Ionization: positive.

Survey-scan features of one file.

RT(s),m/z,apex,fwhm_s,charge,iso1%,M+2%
896,516.497,1.5e1,5,-,-,-
897,145.960,5.1e1,4,-,-,-
897,654.602,3.0e1,7,-,-,-
898,565.545,2.9e1,3,-,-,-
899,562.532,8.9e1,9,-,-,-
899,508.495,8.8e1,2,-,-,-
899,576.548,7.3e1,4,-,-,-
899,523.503,4.5e1,4,-,-,-
899,224.997,4.3e1,4,-,-,-
900,482.461,6.1e1,4,-,-,-
900,101.011,3.1e1,7,-,-,-
900,677.690,1.9e1,4,-,-,-
900,576.540,8.7e1,6,-,-,-
901,146.983,3.6e1,8,-,-,-
901,662.644,3.6e1,4,-,-,-
901,165.987,2.7e1,10,-,-,-
901,115.966,2.0e1,9,-,-,-
901,651.679,1.6e1,5,-,-,-
902,241.888,7.2e1,4,-,-,-
902,563.526,4.3e1,8,-,-,-
903,606.596,7.3e1,5,-,-,-
903,604.564,6.1e1,3,-,-,-
903,518.452,4.4e1,5,-,-,-
903,478.439,3.1e1,6,-,-,-
903,392.235,2.2e1,5,-,-,-
903,482.469,7.5e1,5,-,-,-
904,511.496,3.6e1,3,-,-,-
904,140.958,2.5e1,6,-,-,-
904,224.985,4.8e1,4,-,-,-
904,113.513,2.1e1,4,-,-,-
905,284.914,9.1e1,7,-,-,-
905,183.967,4.0e1,7,-,-,-
905,110.521,2.5e1,13,-,-,-
905,442.433,1.9e1,4,-,-,-
905,587.527,1.8e1,5,-,-,-
905,610.604,4.7e1,5,-,-,-
905,158.966,4.3e1,7,-,-,-
905,146.984,4.1e1,4,-,-,-
905,626.564,3.0e1,5,-,-,-
905,272.888,2.4e1,4,-,-,-
906,580.580,9.1e1,8,-,-,-
906,568.579,7.4e1,3,-,-,-
906,664.648,4.1e1,5,-,-,-
906,452.412,2.6e1,5,-,-,-
906,560.503,8.4e1,3,-,-,-
906,494.470,7.9e1,4,-,-,-
906,684.635,2.3e1,2,-,-,-
907,525.502,3.8e1,3,-,-,-
907,285.906,2.1e1,4,-,-,-
908,145.957,7.2e1,5,-,-,-
909,546.509,7.8e1,8,-,-,-
909,518.470,6.7e1,7,-,-,-
909,482.472,6.9e1,5,-,-,-
910,111.325,2.0e1,6,-,-,-
910,172.983,2.5e1,6,-,-,-
911,602.559,5.3e1,4,-,-,-
911,544.484,5.0e1,8,-,-,-
911,101.510,5.3e1,8,-,-,-
911,114.018,4.7e1,20,-,-,-
911,660.653,4.6e1,3,-,-,-
911,658.626,4.2e1,5,-,-,-
911,700.621,2.4e1,4,-,-,-
912,587.500,2.5e1,5,-,-,-
912,100.014,7.8e1,39,-,-,-
912,623.627,5.0e1,5,-,-,-
912,110.525,3.4e1,12,-,-,-
913,632.617,7.2e1,5,-,-,-
913,539.509,5.1e1,6,-,-,-
913,495.481,3.4e1,5,-,-,-
913,572.516,6.1e1,3,-,-,-
914,549.527,5.3e1,6,-,-,-
914,154.969,3.7e1,8,-,-,-
914,158.959,3.7e1,6,-,-,-
914,497.480,4.2e1,2,-,-,-
914,601.528,2.5e1,4,-,-,-
914,641.582,1.7e1,3,-,-,-
915,482.476,8.5e1,10,-,-,-
915,284.913,7.1e1,4,-,-,-
915,505.441,2.2e1,4,-,-,-
915,624.626,5.4e1,3,-,-,-
915,111.278,3.6e1,24,-,-,-
915,115.969,2.7e1,4,-,-,-
915,111.328,2.5e1,5,-,-,-
916,608.597,8.6e1,4,-,-,-
916,546.499,8.0e1,3,-,-,-
916,565.530,6.7e1,3,-,-,-
916,586.524,6.5e1,6,-,-,-
916,553.527,5.4e1,4,-,-,-
916,103.960,2.3e1,10,-,-,-
916,494.470,7.0e1,4,-,-,-
917,568.548,6.4e1,4,-,-,-
917,507.469,3.4e1,4,-,-,-
917,573.521,2.7e1,3,-,-,-
917,607.566,3.8e1,11,-,-,-
917,499.497,3.3e1,4,-,-,-
918,243.886,5.6e1,3,-,-,-
918,302.888,1.6e1,4,-,-,-
919,546.509,8.8e1,3,-,-,-
919,676.664,4.1e1,4,-,-,-
919,618.598,8.9e1,8,-,-,-
919,603.586,4.6e1,3,-,-,-
919,611.626,4.5e1,4,-,-,-
920,101.508,4.0e1,4,-,-,-
920,727.683,1.5e1,5,-,-,-
920,145.956,6.7e1,8,-,-,-
920,101.012,4.4e1,9,-,-,-
920,495.508,2.2e1,5,-,-,-
921,527.535,4.9e1,5,-,-,-
921,154.981,4.2e1,4,-,-,-
921,720.642,2.3e1,4,-,-,-
921,158.962,4.1e1,3,-,-,-
922,596.614,8.9e1,3,-,-,-
922,532.492,7.5e1,5,-,-,-
922,579.563,6.5e1,9,-,-,-
923,245.874,2.8e1,3,-,-,-
923,551.534,7.5e1,4,-,-,-
923,553.544,6.6e1,8,-,-,-
923,393.269,6.3e1,5,-,-,-
923,518.473,6.2e1,12,-,-,-
923,504.458,4.1e1,4,-,-,-
924,525.517,5.7e1,6,-,-,-
924,542.529,5.1e1,3,-,-,-
924,113.968,3.1e1,4,-,-,-
925,577.535,5.5e1,4,-,-,-
925,584.483,3.4e1,4,-,-,-
925,567.564,6.9e1,4,-,-,-
925,555.570,5.1e1,4,-,-,-
925,692.687,3.0e1,4,-,-,-
925,515.498,1.9e1,6,-,-,-
926,638.612,5.4e1,3,-,-,-
926,158.966,4.1e1,11,-,-,-
926,103.955,3.1e1,7,-,-,-
926,185.981,2.1e1,4,-,-,-
926,494.475,8.5e1,5,-,-,-
926,609.606,4.5e1,6,-,-,-
927,634.642,9.0e1,6,-,-,-
927,523.507,6.1e1,5,-,-,-
927,302.891,1.7e1,5,-,-,-
927,456.439,3.3e1,2,-,-,-
927,519.469,2.7e1,4,-,-,-
927,369.310,2.6e1,4,-,-,-
927,665.692,2.5e1,4,-,-,-
927,113.516,2.1e1,3,-,-,-
928,532.490,7.1e1,3,-,-,-
928,146.984,5.8e1,7,-,-,-
928,589.535,4.3e1,6,-,-,-
928,585.494,1.9e1,4,-,-,-
929,101.510,4.4e1,12,-,-,-
929,504.503,2.0e1,5,-,-,-
930,483.481,3.3e1,7,-,-,-
930,110.517,2.3e1,6,-,-,-
930,656.614,5.0e1,5,-,-,-
931,520.493,9.0e1,4,-,-,-
931,146.982,4.9e1,5,-,-,-
931,684.630,4.0e1,5,-,-,-
931,521.488,4.5e1,7,-,-,-
931,114.017,4.3e1,4,-,-,-
931,472.489,3.2e1,3,-,-,-
931,393.762,2.6e1,5,-,-,-
931,718.662,1.6e1,4,-,-,-
932,662.641,6.6e1,7,-,-,-
932,527.542,5.1e1,5,-,-,-
932,478.419,3.4e1,4,-,-,-
932,185.996,3.0e1,3,-,-,-
932,657.590,2.4e1,4,-,-,-
933,468.446,5.4e1,7,-,-,-
933,672.590,3.7e1,5,-,-,-
933,506.473,7.7e1,7,-,-,-
933,482.467,7.4e1,3,-,-,-
933,284.918,5.3e1,4,-,-,-
934,609.588,4.4e1,6,-,-,-
934,573.511,3.4e1,5,-,-,-
935,429.288,2.6e1,5,-,-,-
935,624.639,8.5e1,3,-,-,-
935,509.481,4.5e1,4,-,-,-
936,241.891,3.5e1,7,-,-,-
936,641.580,1.9e1,4,-,-,-
936,666.564,2.1e1,4,-,-,-
937,145.957,6.9e1,4,-,-,-
937,421.341,1.6e1,5,-,-,-
937,101.013,4.2e1,4,-,-,-
937,625.629,4.0e1,4,-,-,-
938,515.522,2.8e1,3,-,-,-
938,243.883,5.3e1,7,-,-,-
938,142.989,4.1e1,4,-,-,-
939,621.614,7.4e1,3,-,-,-
939,514.519,5.1e1,6,-,-,-
939,694.784,1.8e1,5,-,-,-
939,614.554,8.0e1,3,-,-,-
939,284.915,5.5e1,10,-,-,-
939,639.640,3.9e1,5,-,-,-
940,646.626,8.7e1,6,-,-,-
942,617.594,5.1e1,3,-,-,-
942,607.610,8.1e1,2,-,-,-
942,628.587,7.8e1,6,-,-,-
942,605.589,7.8e1,5,-,-,-
942,506.476,6.8e1,3,-,-,-
942,664.675,6.7e1,5,-,-,-
942,521.484,5.0e1,2,-,-,-
942,101.012,2.6e1,4,-,-,-
